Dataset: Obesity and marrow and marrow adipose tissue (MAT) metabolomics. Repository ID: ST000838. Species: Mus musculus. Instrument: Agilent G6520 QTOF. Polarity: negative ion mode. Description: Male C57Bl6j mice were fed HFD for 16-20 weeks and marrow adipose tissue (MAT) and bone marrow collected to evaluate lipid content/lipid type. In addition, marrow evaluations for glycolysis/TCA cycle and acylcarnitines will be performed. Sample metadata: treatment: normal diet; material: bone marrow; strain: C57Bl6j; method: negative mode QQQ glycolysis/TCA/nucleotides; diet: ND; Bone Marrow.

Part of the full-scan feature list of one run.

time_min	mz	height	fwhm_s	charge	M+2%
11.00	238.887	5.3e3	152	-	-
11.00	258.850	4.8e3	103	-	-
11.00	404.809	2.4e3	124	-	-
11.00	298.843	1.9e3	71	-	-
11.00	528.741	1.9e3	100	-	-
11.00	664.744	1.4e3	31	-	-
11.00	345.014	1.4e3	12	-	-
11.00	680.719	1.4e3	24	-	-
11.00	526.745	1.3e3	67	-	-
11.02	436.862	1.2e3	18	-	-
11.03	182.925	2.3e3	151	-	-
11.03	586.699	1.2e3	47	-	-
11.03	520.739	1.1e3	16	-	-
11.03	740.672	1.0e3	6	-	-
11.05	283.070	2.2e3	23	-	-
11.05	156.967	1.5e3	24	-	-
11.05	143.004	1.0e3	10	-	-
11.05	280.238	1.0e3	106	-	-
11.07	250.837	1.6e3	94	-	-
11.07	530.737	1.0e3	23	-	-
11.08	362.818	2.6e3	151	-	-
11.10	474.858	1.4e3	25	-	-
11.10	324.096	1.4e3	12	-	-
11.10	257.047	1.1e3	35	-	-
11.11	604.785	1.4e3	11	-	-
11.11	478.735	1.0e3	32	-	-
11.11	269.250	1.0e3	67	-	-
11.13	364.815	2.4e3	126	-	-
11.13	470.780	2.4e3	144	-	-
11.13	420.778	1.5e3	113	-	-
11.13	440.862	1.1e3	6	-	-
11.15	200.891	3.6e3	119	-	-
11.15	460.771	1.4e3	15	-	-
11.15	314.814	1.2e3	9	-	-
11.16	460.827	1.1e3	6	-	-
11.18	122.969	2.7e3	129	-	-
11.20	154.946	1.1e3	96	-	-
11.20	464.765	1.0e3	89	-	-
11.21	288.893	1.9e3	27	-	-
11.21	152.885	1.1e3	77	-	-
11.23	528.744	1.7e3	28	-	-
11.23	622.762	1.2e3	12	-	-
11.26	324.095	2.0e3	16	-	-
11.26	248.840	1.6e3	71	-	-
11.26	176.046	1.0e3	65	-	-
11.28	198.894	5.3e3	138	-	-
11.28	143.003	1.1e3	16	-	-
11.28	330.899	1.1e3	10	-	-
11.30	566.769	1.2e3	10	-	-
11.30	150.887	1.1e3	84	-	-
11.30	156.964	1.1e3	6	-	-
11.30	520.732	1.1e3	21	-	-
11.31	330.903	1.1e3	29	-	-
11.33	256.853	5.1e3	113	-	-
11.33	264.929	1.5e3	39	-	-
11.35	699.500	1.2e3	13	1	-
11.35	134.902	1.1e3	6	-	-
11.38	576.742	1.2e3	5	-	-
11.40	697.484	1.4e3	14	1	-
11.40	156.966	1.4e3	14	-	-
11.40	226.977	1.3e3	13	-	-
11.43	328.982	2.0e3	9	-	-
11.43	695.469	1.4e3	15	1	-
11.43	135.038	1.1e3	6	-	-
11.45	306.929	1.4e3	9	-	-
11.45	492.830	1.0e3	31	-	-
11.46	410.897	1.0e3	10	-	-
11.48	282.895	1.6e3	19	-	-
11.48	282.935	1.2e3	26	-	-
11.48	673.236	1.2e3	25	1	-
11.48	228.993	1.2e3	12	-	-
11.50	303.235	1.6e3	129	-	-
11.50	164.988	1.4e3	11	-	-
11.50	453.114	1.2e3	8	-	-
11.51	247.039	2.4e3	38	-	-
11.51	672.471	1.4e3	11	-	-
11.53	673.484	1.9e3	15	1	-
11.53	135.042	1.0e3	7	-	-
11.55	268.937	1.7e3	16	-	-
11.55	328.979	1.6e3	10	-	-
11.55	460.785	1.1e3	10	-	-
11.56	271.007	4.2e3	18	-	-
11.56	671.468	3.0e3	14	-	-
11.56	344.856	2.2e3	16	-	-
11.56	298.848	1.5e3	23	-	-
11.56	250.993	1.3e3	13	-	-
11.56	220.926	1.2e3	8	-	-
11.58	404.814	1.3e3	25	-	-
11.60	248.897	1.7e3	24	-	-
11.60	250.988	1.6e3	15	-	-
11.60	306.925	1.1e3	20	-	-
11.61	328.982	1.5e3	12	-	-
11.61	125.019	1.4e3	33	-	-
11.61	414.992	1.0e3	17	-	-
11.63	357.034	3.0e3	18	-	-
11.63	572.119	2.4e3	21	1	-
11.63	402.819	1.4e3	23	-	-
11.63	320.892	1.4e3	25	-	-
11.63	284.932	1.0e3	13	-	-
11.65	969.512	1.5e3	12	2	-
